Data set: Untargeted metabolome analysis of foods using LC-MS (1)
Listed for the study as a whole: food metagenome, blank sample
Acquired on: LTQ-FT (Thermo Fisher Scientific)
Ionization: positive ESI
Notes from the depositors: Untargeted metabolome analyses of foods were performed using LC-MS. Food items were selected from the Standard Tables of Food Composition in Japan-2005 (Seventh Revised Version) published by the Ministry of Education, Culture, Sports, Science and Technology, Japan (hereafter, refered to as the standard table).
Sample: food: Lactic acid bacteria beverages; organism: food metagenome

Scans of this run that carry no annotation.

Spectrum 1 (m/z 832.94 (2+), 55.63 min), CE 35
1416.108 : 2, 1255.500 : 7, 1189.127 : 5, 1157.089 : 3, 1105.951 : 4, 1088.078 : 6, 1058.549 : 13, 1057.586 : 100
909.611 : 7, 908.619 : 7, 814.848 : 10, 793.674 : 5, 758.014 : 16, 726.307 : 5, 670.430 : 3, 608.266 : 4
607.273 : 100, 583.318 : 9, 579.388 : 2, 508.349 : 34, 475.032 : 2, 409.290 : 4, 311.842 : 3

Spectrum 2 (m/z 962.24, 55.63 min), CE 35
943.314 : 6, 935.219 : 100, 926.401 : 13, 915.609 : 3, 902.895 : 7, 828.438 : 5, 827.139 : 5, 801.011 : 39
792.501 : 17, 622.539 : 18, 450.358 : 5

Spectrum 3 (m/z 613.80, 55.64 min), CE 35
595.420 : 44, 591.243 : 100

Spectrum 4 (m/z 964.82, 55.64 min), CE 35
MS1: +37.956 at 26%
946.380 : 21, 942.735 : 50, 936.813 : 14, 928.110 : 14, 923.216 : 90, 919.871 : 35, 908.730 : 14, 863.491 : 100
803.914 : 49, 547.885 : 28, 467.862 : 15, 287.879 : 38

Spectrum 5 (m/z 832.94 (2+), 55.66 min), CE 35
1189.481 : 7, 1156.485 : 4, 1116.646 : 3, 1061.418 : 5, 1058.280 : 6, 1057.577 : 100, 1039.762 : 4, 931.867 : 2
908.486 : 8, 814.342 : 3, 758.033 : 5, 716.739 : 2, 634.696 : 2, 607.342 : 90, 583.357 : 4, 579.206 : 6
508.156 : 26, 475.346 : 7, 409.156 : 3

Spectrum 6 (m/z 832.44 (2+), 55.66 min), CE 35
1581.637 : 2, 1415.332 : 5, 1256.004 : 11, 1206.242 : 5, 1189.457 : 7, 1156.956 : 4, 1061.400 : 5, 1057.643 : 100
1039.520 : 4, 947.934 : 3, 908.425 : 27, 834.948 : 7, 757.977 : 19, 741.701 : 5, 734.983 : 6, 716.336 : 3
683.784 : 6, 607.271 : 63, 590.168 : 7, 588.264 : 12, 583.534 : 4, 579.127 : 4, 508.122 : 27, 480.564 : 3
475.222 : 9, 256.759 : 3

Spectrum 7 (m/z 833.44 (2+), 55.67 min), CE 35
1515.273 : 7, 1255.760 : 4, 1190.516 : 8, 1189.387 : 4, 1158.453 : 6, 1157.734 : 31, 1156.547 : 13, 1079.298 : 4
1078.245 : 8, 1062.664 : 6, 1061.211 : 7, 1059.750 : 5, 1058.606 : 76, 1057.611 : 97, 948.143 : 6, 910.246 : 5
909.639 : 16, 908.579 : 16, 853.448 : 4, 824.830 : 6, 815.044 : 8, 762.210 : 4, 760.059 : 5, 758.056 : 29
749.698 : 5, 727.295 : 7, 608.316 : 91, 607.192 : 100, 584.590 : 9, 583.354 : 8, 562.204 : 4, 509.275 : 12
508.327 : 47, 475.519 : 6, 354.837 : 4, 285.897 : 7

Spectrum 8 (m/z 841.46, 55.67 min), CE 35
824.675 : 21, 822.364 : 55, 784.040 : 49, 696.325 : 44, 606.886 : 33, 481.423 : 100, 425.246 : 24, 316.370 : 17

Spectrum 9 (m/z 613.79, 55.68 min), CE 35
595.566 : 100, 416.991 : 7, 411.119 : 15, 327.388 : 30

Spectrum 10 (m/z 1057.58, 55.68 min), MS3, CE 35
1040.574 : 17, 1039.742 : 11, 960.505 : 3, 926.884 : 3, 926.235 : 4, 908.625 : 100, 890.652 : 9, 880.566 : 9
809.423 : 32, 791.686 : 5, 781.959 : 3, 780.591 : 3, 763.640 : 3, 746.688 : 3, 714.042 : 3, 637.504 : 5
624.134 : 3, 603.023 : 7, 585.515 : 4, 583.488 : 74, 566.288 : 8, 538.609 : 3, 516.492 : 5, 514.542 : 2
475.308 : 5, 472.592 : 5, 471.557 : 2, 455.221 : 3, 453.117 : 17, 451.030 : 2, 427.530 : 3, 425.314 : 6
422.357 : 3

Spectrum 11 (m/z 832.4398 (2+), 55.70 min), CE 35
1189.481 : 3, 1156.429 : 10, 1127.422 : 2, 1061.439 : 4, 1058.656 : 14, 1057.571 : 100, 908.594 : 12, 759.374 : 3
758.529 : 2, 757.884 : 24, 749.005 : 3, 607.987 : 3, 607.207 : 80, 508.555 : 10, 507.934 : 8, 480.138 : 4
475.545 : 2, 409.143 : 4

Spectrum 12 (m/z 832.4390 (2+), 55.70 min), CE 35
1547.761 : 2, 1415.626 : 3, 1255.591 : 8, 1198.734 : 2, 1156.565 : 21, 1057.640 : 100, 908.345 : 4, 874.480 : 3
824.182 : 5, 814.668 : 6, 808.963 : 6, 808.302 : 9, 803.499 : 13, 758.081 : 10, 749.007 : 5, 724.394 : 11
715.955 : 3, 713.215 : 18, 607.413 : 88, 603.501 : 6, 583.706 : 5, 508.418 : 25, 475.041 : 8, 381.018 : 4

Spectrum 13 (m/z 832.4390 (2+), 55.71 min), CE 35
1416.395 : 3, 1256.823 : 5, 1255.651 : 7, 1190.509 : 7, 1189.594 : 5, 1171.325 : 3, 1157.579 : 5, 1156.734 : 10
1139.870 : 2, 1063.471 : 2, 1062.292 : 2, 1061.217 : 4, 1059.839 : 2, 1058.697 : 82, 1057.575 : 100, 1039.694 : 2
909.609 : 16, 908.542 : 18, 881.079 : 3, 815.309 : 4, 796.697 : 2, 789.226 : 3, 758.223 : 28, 608.474 : 33
607.345 : 88, 603.385 : 5, 589.393 : 2, 584.446 : 3, 583.498 : 4, 579.435 : 3, 509.338 : 5, 508.275 : 28
476.264 : 2, 475.362 : 12, 409.320 : 7, 380.966 : 5

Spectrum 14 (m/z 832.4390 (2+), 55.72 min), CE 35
1416.059 : 6, 1239.792 : 12, 1191.507 : 8, 1158.679 : 13, 1157.302 : 8, 1079.209 : 10, 1063.684 : 4, 1061.049 : 4
1059.569 : 100, 1058.629 : 73, 1057.736 : 46, 963.135 : 4, 910.609 : 4, 909.647 : 9, 815.810 : 12, 815.069 : 11
765.320 : 6, 758.777 : 36, 752.390 : 24, 749.184 : 29, 727.359 : 6, 717.423 : 7, 682.299 : 6, 609.434 : 15
608.372 : 76, 607.282 : 70, 606.005 : 5, 604.447 : 6, 584.750 : 9, 509.645 : 5, 509.017 : 11, 508.185 : 21
475.526 : 13, 396.306 : 4, 292.023 : 7, 268.075 : 8

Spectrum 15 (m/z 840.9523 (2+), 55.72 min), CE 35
1643.879 : 11, 1408.022 : 10, 880.949 : 39, 797.241 : 19, 782.163 : 100, 354.842 : 15, 308.222 : 38

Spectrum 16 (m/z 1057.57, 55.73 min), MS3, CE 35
1040.434 : 37, 1021.557 : 5, 970.688 : 11, 960.500 : 7, 908.609 : 88, 891.857 : 15, 890.426 : 3, 880.603 : 52
864.039 : 8, 809.725 : 15, 809.028 : 7, 793.834 : 9, 791.428 : 14, 781.221 : 10, 763.453 : 16, 746.387 : 4
716.385 : 12, 697.659 : 7, 680.760 : 24, 678.219 : 5, 667.584 : 20, 603.736 : 14, 585.264 : 9, 583.325 : 100
565.582 : 9, 555.581 : 15, 541.169 : 10, 498.211 : 4, 486.352 : 10, 475.321 : 13, 473.496 : 5, 472.408 : 15
455.329 : 18, 453.289 : 21, 439.318 : 11, 358.242 : 7

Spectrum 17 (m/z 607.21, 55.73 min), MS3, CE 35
579.092 : 11, 570.743 : 4, 508.213 : 100, 480.566 : 2, 479.810 : 7, 413.352 : 5, 409.074 : 6, 367.490 : 10
267.981 : 2

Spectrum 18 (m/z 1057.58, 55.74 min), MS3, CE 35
1040.642 : 13, 908.760 : 71, 881.004 : 14, 880.304 : 25, 809.584 : 17, 797.798 : 10, 793.446 : 12, 724.101 : 8
679.125 : 13, 661.431 : 14, 583.990 : 7, 583.379 : 100, 565.306 : 8, 486.445 : 10, 475.181 : 11, 472.325 : 16
455.522 : 34, 453.452 : 17, 404.960 : 8

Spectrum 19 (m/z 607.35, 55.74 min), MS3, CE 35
579.118 : 2, 508.283 : 100, 480.173 : 15, 413.646 : 6, 409.515 : 3, 391.295 : 7, 318.321 : 2

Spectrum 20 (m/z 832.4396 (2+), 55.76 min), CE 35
1255.766 : 3, 1190.106 : 3, 1189.158 : 10, 1157.652 : 8, 1156.665 : 10, 1059.653 : 3, 1058.697 : 81, 1057.532 : 100
1039.801 : 2, 909.606 : 12, 908.581 : 16, 759.122 : 4, 758.156 : 30, 608.256 : 35, 607.244 : 90, 603.433 : 3
583.469 : 6, 579.377 : 3, 509.302 : 7, 508.103 : 24, 476.369 : 3, 475.339 : 6, 409.188 : 6

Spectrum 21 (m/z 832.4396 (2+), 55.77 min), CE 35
1544.081 : 4, 1526.217 : 5, 1516.836 : 5, 1214.248 : 7, 1191.383 : 18, 1159.064 : 4, 1157.678 : 21, 1156.725 : 4
1061.727 : 4, 1060.946 : 11, 1060.334 : 16, 1059.555 : 89, 1058.594 : 76, 1057.497 : 67, 962.533 : 8, 908.593 : 16
834.036 : 7, 759.465 : 4, 758.820 : 11, 749.850 : 47, 678.223 : 3, 609.377 : 14, 608.336 : 71, 607.355 : 100
604.401 : 3, 603.415 : 6, 583.790 : 6, 578.945 : 4, 509.278 : 29, 508.216 : 33, 481.289 : 8, 477.325 : 6
476.330 : 6, 475.340 : 12, 327.688 : 5, 325.994 : 5

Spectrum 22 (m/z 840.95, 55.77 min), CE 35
832.780 : 100, 822.465 : 97, 670.175 : 34, 622.507 : 42, 498.697 : 15, 366.800 : 11, 349.747 : 9

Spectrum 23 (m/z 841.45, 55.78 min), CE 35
823.889 : 19, 766.715 : 36, 723.844 : 100, 659.636 : 26, 549.164 : 70, 331.050 : 74, 302.730 : 38

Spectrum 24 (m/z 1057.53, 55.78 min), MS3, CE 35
1040.457 : 36, 960.504 : 6, 908.238 : 100, 880.640 : 19, 809.399 : 16, 763.532 : 5, 583.758 : 17, 583.145 : 72
566.332 : 7, 455.468 : 8, 453.188 : 33, 439.886 : 13, 437.176 : 5, 326.566 : 45, 305.941 : 5

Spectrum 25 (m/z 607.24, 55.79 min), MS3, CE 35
589.408 : 6, 579.384 : 4, 578.726 : 4, 508.137 : 100, 480.164 : 3, 413.102 : 2, 409.162 : 12, 367.386 : 2
197.460 : 2

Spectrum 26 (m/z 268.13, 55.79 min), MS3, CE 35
252.212 : 9, 212.061 : 100

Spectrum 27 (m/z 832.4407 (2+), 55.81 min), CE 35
1417.309 : 6, 1257.967 : 3, 1191.346 : 9, 1190.338 : 4, 1189.587 : 9, 1158.252 : 8, 1061.627 : 7, 1060.067 : 13
1059.446 : 55, 1058.545 : 100, 1057.514 : 37, 910.510 : 5, 908.675 : 5, 797.429 : 4, 759.627 : 5, 758.974 : 27
758.337 : 10, 743.180 : 5, 683.255 : 6, 609.283 : 18, 608.258 : 44, 607.312 : 50, 605.192 : 5, 603.465 : 9
585.486 : 5, 584.551 : 5, 583.500 : 7, 510.306 : 3, 509.307 : 12, 508.076 : 13, 483.060 : 9, 481.285 : 3
478.650 : 3, 476.338 : 4, 475.466 : 4, 409.335 : 3

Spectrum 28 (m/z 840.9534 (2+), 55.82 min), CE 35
1677.908 : 23, 1667.877 : 25, 1656.714 : 25, 1450.906 : 95, 823.702 : 100, 822.873 : 56, 584.231 : 95, 518.849 : 23
386.665 : 76

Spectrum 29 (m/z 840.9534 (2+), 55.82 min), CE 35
1623.581 : 18, 1595.244 : 11, 1437.789 : 11, 1272.870 : 12, 1215.014 : 11, 1173.508 : 17, 1074.938 : 12, 1016.285 : 44
814.459 : 17, 804.690 : 100, 777.499 : 30, 715.150 : 9, 608.371 : 8, 607.324 : 22, 530.364 : 7, 509.349 : 30
308.276 : 17

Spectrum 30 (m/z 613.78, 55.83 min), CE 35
601.413 : 100, 595.768 : 11, 594.978 : 12, 553.477 : 12, 509.551 : 6, 478.777 : 19, 477.179 : 5, 475.274 : 7
474.202 : 8, 459.917 : 29, 443.224 : 29, 426.908 : 7, 392.300 : 18, 384.855 : 32, 349.690 : 18, 337.141 : 15

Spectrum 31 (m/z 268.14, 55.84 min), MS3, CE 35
252.139 : 11, 212.031 : 100

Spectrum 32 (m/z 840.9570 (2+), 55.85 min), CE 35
1469.898 : 32, 1450.194 : 31, 1252.917 : 17, 1205.521 : 43, 1094.386 : 16, 1075.022 : 39, 1074.269 : 57, 842.562 : 78
784.161 : 31, 775.899 : 23, 703.842 : 6, 663.325 : 13, 633.287 : 100, 607.363 : 23, 603.810 : 28, 590.128 : 67
569.128 : 25, 509.316 : 18, 349.379 : 7, 308.756 : 17

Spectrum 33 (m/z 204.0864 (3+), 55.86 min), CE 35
187.059 : 3, 186.078 : 55, 167.909 : 93, 162.490 : 6, 155.885 : 9, 149.885 : 10, 145.036 : 7, 144.026 : 100
137.969 : 26, 126.966 : 6, 125.961 : 47, 113.903 : 56, 95.969 : 10

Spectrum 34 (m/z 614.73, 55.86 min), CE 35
606.275 : 61, 596.055 : 100, 578.091 : 71, 577.473 : 38, 569.057 : 55, 565.957 : 34, 559.417 : 42, 518.986 : 14
516.163 : 25, 513.622 : 11, 505.435 : 30, 498.129 : 68, 488.185 : 13, 466.894 : 32, 444.401 : 75, 443.123 : 21
425.111 : 41, 399.151 : 36, 381.386 : 26, 249.188 : 14

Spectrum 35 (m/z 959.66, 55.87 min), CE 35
941.811 : 18, 937.149 : 58, 922.897 : 26, 916.726 : 39, 915.617 : 6, 907.137 : 100, 899.141 : 27, 898.169 : 19
864.703 : 23, 829.540 : 10, 806.376 : 69, 802.566 : 29, 782.238 : 9, 779.702 : 9, 773.082 : 11, 734.033 : 11
621.224 : 9, 583.484 : 17, 571.516 : 7, 332.730 : 50

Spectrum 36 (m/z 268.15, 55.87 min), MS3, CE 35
252.135 : 5, 212.148 : 100

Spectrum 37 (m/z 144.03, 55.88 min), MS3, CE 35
125.975 : 100

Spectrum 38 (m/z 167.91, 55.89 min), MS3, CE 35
149.952 : 48, 127.035 : 20, 125.832 : 78, 121.963 : 100, 109.984 : 46, 108.957 : 12, 71.311 : 14

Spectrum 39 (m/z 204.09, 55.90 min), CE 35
187.072 : 4, 186.111 : 41, 168.002 : 100, 161.905 : 8, 156.019 : 21, 149.972 : 9, 144.982 : 11, 143.973 : 96
137.992 : 32, 126.949 : 4, 125.971 : 46, 114.017 : 51, 95.945 : 13, 84.068 : 2

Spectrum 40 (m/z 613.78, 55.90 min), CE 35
595.366 : 16, 593.241 : 16, 577.163 : 86, 558.894 : 25, 555.423 : 45, 553.201 : 77, 546.826 : 35, 545.558 : 44
541.260 : 25, 523.219 : 28, 514.617 : 56, 469.548 : 51, 465.916 : 53, 433.267 : 15, 417.048 : 100, 399.061 : 13
379.803 : 23, 378.107 : 19, 365.341 : 14, 330.774 : 36, 296.740 : 13, 222.843 : 58
